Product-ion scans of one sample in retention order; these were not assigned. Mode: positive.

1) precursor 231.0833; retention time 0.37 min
86.097;8
98.974;10
100.074;13
113.035;9
116.987;12
132.066;11
143.021;9
144.979;10
158.967;8
176.015;9
184.986;11
186.078;8
188.929;9
191.002;8
196.181;8
207.019;8
209.000;10
214.071;10
214.105;12
222.046;11
225.026;13
231.081;100

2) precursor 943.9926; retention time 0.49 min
118.084;10
137.044;8
188.033;6
231.077;10
284.859;8
327.072;8
434.011;11
464.874;7
470.978;6
492.708;6
503.795;8
507.503;6
539.986;7
543.007;6
570.910;9
589.956;6
596.799;6
701.074;7
772.056;6
807.997;6
901.998;7
943.984;100

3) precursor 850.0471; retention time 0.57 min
212.901;6
227.928;6
243.934;6
250.910;7
373.848;8
421.060;7
431.961;7
432.961;8
468.180;7
504.464;6
511.514;8
543.959;11
544.801;7
563.965;14
595.070;7
748.210;7
808.001;100
808.912;6
808.969;13
809.016;17
810.003;7
850.049;42

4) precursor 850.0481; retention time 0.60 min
175.986;7
237.969;5
243.924;6
245.936;19
248.914;7
266.029;5
303.970;7
319.938;5
472.940;6
523.951;8
582.923;5
638.937;5
640.936;6
675.972;12
676.974;7
677.999;6
695.987;7
807.898;7
808.000;100
809.013;11
810.023;7
850.040;30

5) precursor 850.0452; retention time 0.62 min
225.080;7
228.911;8
246.014;8
254.977;6
276.972;7
299.924;5
314.997;9
323.912;6
359.944;7
416.027;8
451.947;11
462.011;6
574.004;6
672.502;7
675.986;24
676.419;5
693.989;6
761.963;5
808.004;100
809.003;21
810.027;7
850.043;30

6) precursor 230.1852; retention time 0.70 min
85.027;6
86.095;12
97.969;11
100.078;9
114.089;8
140.073;13
160.976;15
164.986;11
183.078;14
183.155;8
184.926;8
184.960;11
186.943;8
186.964;12
187.013;15
187.922;9
195.118;11
200.987;15
205.982;9
212.089;8
230.184;100

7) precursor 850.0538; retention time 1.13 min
195.082;5
245.937;12
246.934;5
299.925;8
319.932;6
320.912;5
331.223;5
339.945;4
349.983;4
358.436;5
410.922;4
445.082;5
561.928;5
563.966;5
572.940;5
635.974;7
655.957;6
693.992;5
807.994;100
808.578;5
808.993;9
850.055;22

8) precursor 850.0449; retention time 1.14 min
160.065;11
175.987;7
177.007;6
182.973;7
231.911;9
257.941;7
299.926;16
322.901;6
360.945;6
368.979;9
407.951;6
416.921;7
455.040;9
492.954;8
543.951;10
563.988;7
635.902;7
655.972;9
675.993;7
808.000;100
809.004;39
850.050;36

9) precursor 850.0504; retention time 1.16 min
115.016;8
177.978;6
286.050;8
299.918;5
337.933;6
414.940;6
449.954;6
451.926;6
599.431;7
605.550;8
636.962;7
671.899;8
675.981;18
695.984;6
698.762;5
747.890;6
771.129;7
793.119;6
808.006;100
809.013;12
809.997;20
850.046;17

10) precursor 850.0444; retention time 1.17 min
177.972;7
216.954;10
226.942;4
235.981;4
316.918;7
391.162;5
431.963;7
451.119;6
451.945;14
497.217;4
523.103;12
539.197;6
543.958;6
561.792;6
564.556;6
628.993;7
669.453;6
722.284;6
807.824;6
808.003;100
809.026;15
850.052;35

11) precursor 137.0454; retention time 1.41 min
94.065;13
110.037;10
137.046;100

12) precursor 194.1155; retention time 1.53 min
89.061;7
127.119;8
129.981;9
130.961;7
131.087;7
132.061;10
135.044;16
147.044;10
148.972;7
150.017;8
150.965;14
151.086;8
153.977;7
154.058;14
165.990;7
167.972;7
171.969;8
171.990;16
173.991;8
175.975;7
182.052;17
194.117;100

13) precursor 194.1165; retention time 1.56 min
82.062;24
89.061;54
135.042;100
148.988;22
150.932;20
151.043;32
151.071;33
152.961;25
153.994;20
163.070;23
166.065;38
171.988;90
173.039;35
173.983;21
180.181;22
183.020;24
184.080;25
186.110;31

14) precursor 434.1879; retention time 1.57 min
169.094;6
171.072;7
177.117;6
186.088;7
190.083;6
192.990;6
207.027;7
252.085;11
270.186;9
272.144;6
307.098;7
310.686;7
313.117;7
323.152;15
329.181;12
338.096;6
367.075;8
388.100;8
416.174;6
417.163;6
432.202;8
434.188;100

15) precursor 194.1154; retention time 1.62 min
122.086;6
132.960;6
133.096;10
135.049;9
135.066;9
150.052;17
150.967;20
152.061;8
153.074;7
159.053;8
160.025;11
163.061;11
164.984;7
166.115;8
169.093;11
171.987;35
175.040;5
176.980;9
178.024;8
194.117;100

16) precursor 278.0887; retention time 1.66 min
109.067;14
110.074;14
111.132;13
116.073;18
116.987;12
120.085;17
147.113;13
177.006;11
183.039;14
195.012;28
200.079;14
204.091;20
205.095;12
214.070;13
216.063;11
228.018;14
235.135;13
244.061;14
259.070;17
260.077;16
260.126;11
278.090;100

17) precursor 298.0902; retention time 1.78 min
84.045;12
114.068;17
136.061;17
143.100;14
166.089;12
190.046;16
192.030;67
208.055;15
208.070;16
218.046;31
234.106;14
239.109;12
257.265;12
261.069;13
262.074;13
264.089;13
264.168;14
271.931;13
277.010;13
296.121;29
296.165;18
298.091;100

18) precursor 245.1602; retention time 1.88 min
77.004;9
96.047;10
110.076;11
114.066;84
118.071;9
120.063;9
133.032;11
140.106;10
141.067;10
147.113;9
154.159;8
157.130;10
175.965;11
181.048;8
185.052;11
197.060;10
203.130;8
213.068;9
228.079;17
235.078;10
236.068;11
245.162;100

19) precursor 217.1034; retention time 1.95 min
83.088;15
112.041;9
116.069;7
120.018;10
132.045;11
134.994;9
149.023;11
150.968;23
153.094;7
154.119;11
160.041;13
173.984;18
174.038;9
174.975;9
192.976;7
198.149;11
198.923;8
200.002;8
200.044;10
202.029;8
203.057;12
217.102;100

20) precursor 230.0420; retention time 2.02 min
86.097;6
109.099;5
114.102;5
120.079;6
132.049;7
145.989;8
148.020;8
154.063;8
154.989;6
155.988;5
182.124;11
182.984;6
183.028;6
183.056;5
188.051;8
193.197;7
212.092;5
218.057;6
230.044;100

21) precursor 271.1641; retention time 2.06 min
84.080;5
116.069;3
120.080;3
129.065;3
150.010;3
156.980;4
158.040;3
179.082;3
181.054;3
185.096;3
191.041;3
191.066;3
203.085;4
225.129;6
227.097;4
227.120;3
251.094;4
253.138;3
254.088;3
255.037;3
268.145;3
271.164;100

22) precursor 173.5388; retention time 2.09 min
90.946;12
109.969;11
113.966;19
118.068;13
124.010;27
131.973;15
132.001;17
132.099;22
146.056;12
148.038;93
150.010;23
150.968;18
152.009;19
155.971;21
157.019;12
160.968;14
161.012;100
161.048;19
162.034;33
162.051;39
170.003;12
171.037;13

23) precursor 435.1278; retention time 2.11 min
107.051;23
162.054;30
179.078;13
197.065;14
208.057;36
219.068;13
223.076;14
230.042;92
239.067;19
241.088;18
269.073;43
293.078;14
297.076;75
307.154;13
321.094;17
323.090;14
389.125;100
417.117;31
432.204;14
433.197;33
433.220;34
435.123;57

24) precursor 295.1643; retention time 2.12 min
96.043;13
102.057;16
116.067;17
120.086;19
136.076;34
165.058;20
177.061;15
182.083;15
195.088;16
199.099;14
206.122;19
219.078;22
234.063;20
244.057;15
250.145;17
266.141;15
276.087;14
278.289;15
279.046;17
293.120;18
293.184;47
295.168;100

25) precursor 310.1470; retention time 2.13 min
86.990;5
107.089;6
113.052;5
120.082;6
133.100;7
146.027;28
148.025;5
151.043;6
179.181;8
183.090;6
183.119;5
189.056;6
190.115;6
210.077;5
211.171;6
214.005;5
265.257;6
290.146;10
292.162;5
295.127;6
308.100;8
310.145;100

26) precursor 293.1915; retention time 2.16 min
102.090;11
116.072;8
118.088;8
121.076;8
123.113;24
137.096;7
145.049;24
156.042;8
162.077;7
193.137;58
194.074;7
194.139;19
202.074;8
202.106;32
203.115;11
219.120;7
223.817;9
238.052;7
249.117;8
266.854;10
276.214;8
293.192;100

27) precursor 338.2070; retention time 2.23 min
84.081;11
86.096;31
148.039;11
167.048;11
188.046;12
193.098;18
193.127;11
194.124;14
206.070;22
212.125;13
219.067;15
223.097;12
228.123;15
236.106;21
257.179;20
259.090;12
262.169;11
266.206;13
273.130;13
292.128;15
336.220;20
338.206;100

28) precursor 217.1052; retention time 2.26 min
98.989;13
120.979;9
132.960;9
134.056;6
137.005;7
153.087;4
155.978;7
161.050;7
173.985;9
188.089;7
189.139;9
191.992;6
192.970;7
195.020;6
199.107;11
200.982;6
204.018;13
207.134;10
215.135;10
217.103;100

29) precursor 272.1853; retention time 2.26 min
85.081;5
107.050;13
116.066;5
123.112;23
135.043;5
135.078;6
150.070;19
151.074;5
155.116;9
163.076;8
165.090;20
167.153;5
189.128;16
191.070;50
212.065;5
214.035;6
224.063;5
228.118;5
239.120;6
262.009;5
263.180;7
272.185;100

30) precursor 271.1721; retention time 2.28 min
107.050;31
110.072;9
112.111;12
113.118;6
123.114;6
129.137;10
130.141;7
149.061;7
150.067;21
155.116;10
163.111;8
165.091;14
166.092;13
189.133;15
191.071;100
192.075;7
215.158;6
224.054;6
226.132;7
229.200;16
248.064;6
271.176;26

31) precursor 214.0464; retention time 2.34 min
88.942;4
108.958;4
130.087;6
133.100;8
143.991;5
148.063;10
148.972;6
149.981;6
155.075;9
159.118;7
177.010;9
189.978;6
192.083;8
197.046;8
202.020;5
209.990;10
214.048;100

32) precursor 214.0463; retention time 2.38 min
83.083;8
84.962;10
94.073;6
102.017;6
127.110;6
131.926;7
132.956;4
144.105;7
149.938;7
150.965;11
175.120;6
189.043;7
191.965;6
195.134;16
205.096;6
209.981;11
214.045;100

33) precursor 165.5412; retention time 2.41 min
84.959;14
113.961;24
114.966;8
119.019;11
120.078;29
130.012;9
131.974;21
132.044;32
137.964;6
142.023;7
142.967;7
143.997;9
145.012;14
147.037;11
150.041;15
153.016;100
154.017;10
154.033;25
162.018;14

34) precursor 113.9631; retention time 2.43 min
113.964;27
114.055;6
114.092;100

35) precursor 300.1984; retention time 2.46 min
84.081;3
102.091;21
103.094;3
114.064;3
115.036;3
123.115;14
124.120;3
140.068;4
144.137;3
145.048;3
159.062;7
184.131;3
193.139;57
202.104;24
203.106;7
216.124;10
217.123;4
226.840;3
234.182;8
266.177;5
268.094;3
300.200;100

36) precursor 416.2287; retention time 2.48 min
81.072;5
89.059;4
123.116;13
133.085;9
159.064;12
173.101;3
175.095;3
176.087;4
202.107;10
215.138;4
216.065;3
216.122;75
217.127;7
241.146;3
242.130;3
243.126;3
255.063;10
263.151;3
274.152;3
298.199;6
385.154;3
416.227;100

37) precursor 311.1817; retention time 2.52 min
81.072;8
85.098;8
95.084;15
97.100;7
100.072;9
121.029;15
132.099;7
151.043;10
167.068;9
174.094;7
177.166;8
206.118;10
213.101;7
243.089;8
247.236;9
265.264;7
274.091;8
286.104;8
292.096;11
293.172;18
309.179;21
311.182;100

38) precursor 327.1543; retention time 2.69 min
121.047;17
132.046;16
136.073;38
142.044;15
164.068;53
173.058;15
178.122;20
181.120;14
182.079;81
183.107;17
222.116;38
223.117;14
224.130;52
234.115;20
249.125;15
250.108;100
251.116;16
264.114;35
267.128;43
274.105;39
292.117;50
327.150;59

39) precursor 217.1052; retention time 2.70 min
118.064;11
124.077;8
135.075;5
149.979;5
151.971;5
173.083;10
173.982;7
174.992;11
193.100;8
194.105;5
206.065;7
217.104;100

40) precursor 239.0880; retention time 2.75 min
110.975;7
124.018;8
126.045;4
156.142;6
156.978;6
160.026;6
163.112;5
168.031;5
173.067;6
177.004;5
177.034;6
185.129;3
195.003;5
198.985;8
223.044;7
223.139;6
230.091;7
239.090;100

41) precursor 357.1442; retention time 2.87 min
108.090;9
110.063;8
116.068;14
123.081;11
147.120;9
190.117;9
196.098;9
215.117;22
227.115;11
235.026;9
240.020;9
255.079;10
281.031;11
286.119;10
289.170;9
294.678;9
296.147;11
311.183;9
338.124;9
355.162;16
355.229;13
357.146;100

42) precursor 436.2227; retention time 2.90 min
117.058;29
165.062;18
229.135;16
235.034;17
247.117;16
253.110;21
265.090;22
275.179;17
292.063;20
337.200;22
348.121;42
349.124;41
353.182;17
371.069;17
403.116;19
411.215;18
412.652;17
434.138;23
434.176;17
434.248;17
434.696;18
436.226;100

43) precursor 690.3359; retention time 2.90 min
133.047;11
152.071;11
161.097;13
164.065;12
186.088;11
213.122;100
263.073;11
266.107;18
274.109;11
346.167;12
359.233;11
363.179;15
380.141;10
388.021;11
413.062;12
422.170;13
622.253;11
672.318;28
687.370;13
688.249;12
688.347;12
690.337;48

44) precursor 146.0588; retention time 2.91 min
117.059;14
118.062;22
121.962;11
123.092;8
130.086;7
141.009;4
146.059;100

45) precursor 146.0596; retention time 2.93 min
85.962;5
104.005;8
109.111;13
116.987;6
117.054;7
118.066;61
119.071;9
122.025;6
123.010;7
135.022;6
146.061;100

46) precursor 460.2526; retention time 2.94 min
116.071;13
139.106;14
146.068;12
147.118;16
148.055;14
149.062;16
161.092;19
180.081;17
195.121;15
197.075;22
216.107;19
247.126;13
261.294;14
267.166;14
297.085;14
303.160;16
328.222;15
364.217;13
433.171;19
457.218;15
458.702;16
460.253;100

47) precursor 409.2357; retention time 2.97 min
110.071;28
120.080;28
121.088;16
129.102;25
146.097;14
216.125;16
217.137;30
225.099;17
233.164;16
253.140;14
323.191;15
332.190;14
335.713;13
339.227;15
343.183;13
361.091;23
362.156;16
365.199;13
371.216;16
373.263;15
407.253;29
409.235;100

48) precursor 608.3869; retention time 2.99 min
89.058;14
133.084;24
206.086;12
219.131;14
225.063;10
236.052;14
241.045;10
270.019;11
312.083;10
315.096;10
322.128;13
350.138;11
366.145;11
381.001;13
427.111;10
448.088;11
483.194;13
522.215;11
566.758;11
591.355;24
602.497;13
608.386;100

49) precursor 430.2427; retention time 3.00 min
84.090;3
115.040;3
123.116;10
159.061;5
178.066;3
216.123;87
217.126;5
239.078;3
249.109;3
269.139;5
293.091;3
296.098;3
299.201;3
305.083;3
391.214;3
392.162;3
398.099;3
407.045;3
422.686;3
428.174;5
428.239;4
430.242;100

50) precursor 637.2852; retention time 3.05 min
164.070;10
166.085;13
213.121;10
297.131;9
305.149;10
307.164;14
310.125;8
311.140;20
312.145;8
313.156;14
340.137;11
421.166;9
452.219;42
453.217;24
479.193;9
496.214;11
593.305;26
594.301;13
619.254;27
622.655;9
634.256;11
637.285;100

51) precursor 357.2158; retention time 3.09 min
81.073;9
84.083;10
123.115;23
143.095;29
145.050;23
159.064;11
195.055;9
202.103;31
205.097;9
216.121;25
217.196;9
227.180;27
228.991;12
250.154;54
302.176;11
324.221;10
337.196;11
355.166;13
355.225;11
355.262;13
355.668;11
357.216;100

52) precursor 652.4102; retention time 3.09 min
87.048;9
89.059;26
117.093;10
133.087;24
143.119;10
183.149;11
191.070;12
193.072;10
216.091;11
264.091;12
267.059;11
344.092;12
365.134;10
373.182;11
389.927;12
493.191;13
635.373;17
648.714;11
649.248;12
650.228;13
650.321;13
652.417;100

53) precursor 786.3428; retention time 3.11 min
136.075;34
181.096;12
188.071;36
205.094;22
237.124;23
245.090;12
245.128;14
253.109;10
273.120;19
301.115;15
306.142;29
307.151;10
314.150;10
374.163;10
402.176;17
554.499;9
582.251;27
583.748;12
769.341;10
780.816;10
783.254;13
786.344;100

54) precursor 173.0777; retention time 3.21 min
97.068;6
101.062;9
108.964;5
110.106;7
131.950;6
132.961;7
141.026;7
144.045;7
144.087;5
149.934;5
150.014;3
150.029;3
150.125;7
152.140;7
153.007;5
155.976;8
157.014;6
173.078;100

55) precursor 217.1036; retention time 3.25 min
98.974;5
132.963;9
133.928;7
141.044;8
143.980;9
150.967;11
157.137;7
173.988;9
180.104;6
191.002;7
192.005;8
198.084;11
202.027;9
204.051;8
209.003;8
217.103;100

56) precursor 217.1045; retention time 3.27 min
86.097;12
131.950;8
132.949;12
133.928;11
133.965;10
142.021;15
151.037;14
151.941;17
155.978;8
156.092;10
165.032;10
165.076;12
167.013;5
173.095;10
192.977;8
195.011;8
217.102;100

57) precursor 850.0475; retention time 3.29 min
197.167;11
255.097;9
299.109;12
315.124;10
339.938;9
383.263;10
410.249;10
437.132;13
459.151;9
471.964;14
505.163;9
506.179;13
506.296;9
525.986;9
526.716;9
564.725;11
655.979;13
675.943;11
675.976;17
807.996;100
809.003;21
850.040;36

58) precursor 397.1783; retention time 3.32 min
120.085;10
148.077;15
157.099;12
170.036;8
176.106;13
181.009;9
187.111;10
192.135;11
222.081;10
234.147;100
235.155;16
251.084;8
258.107;8
263.057;8
267.082;9
278.175;9
327.131;9
342.253;11
359.265;12
377.278;23
379.281;11
395.286;33

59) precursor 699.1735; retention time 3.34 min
172.085;6
231.032;6
232.093;5
267.054;10
299.093;9
310.173;5
318.113;6
325.076;11
326.079;8
343.084;7
344.088;8
349.191;5
349.251;6
353.095;6
361.099;6
369.063;28
369.201;6
387.077;100
388.073;21
405.084;6
441.256;5
699.177;46

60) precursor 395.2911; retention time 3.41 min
109.100;21
117.069;11
126.101;13
132.045;13
132.086;14
145.066;21
149.133;17
163.144;13
183.113;11
192.180;13
239.148;11
277.086;11
280.099;13
359.270;29
360.076;12
373.656;11
377.179;10
377.282;20
386.667;11
393.227;18
393.722;10
395.294;100

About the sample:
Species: Mus musculus
Acquired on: maXis
Health: autism spectrum disorder model
Dataset: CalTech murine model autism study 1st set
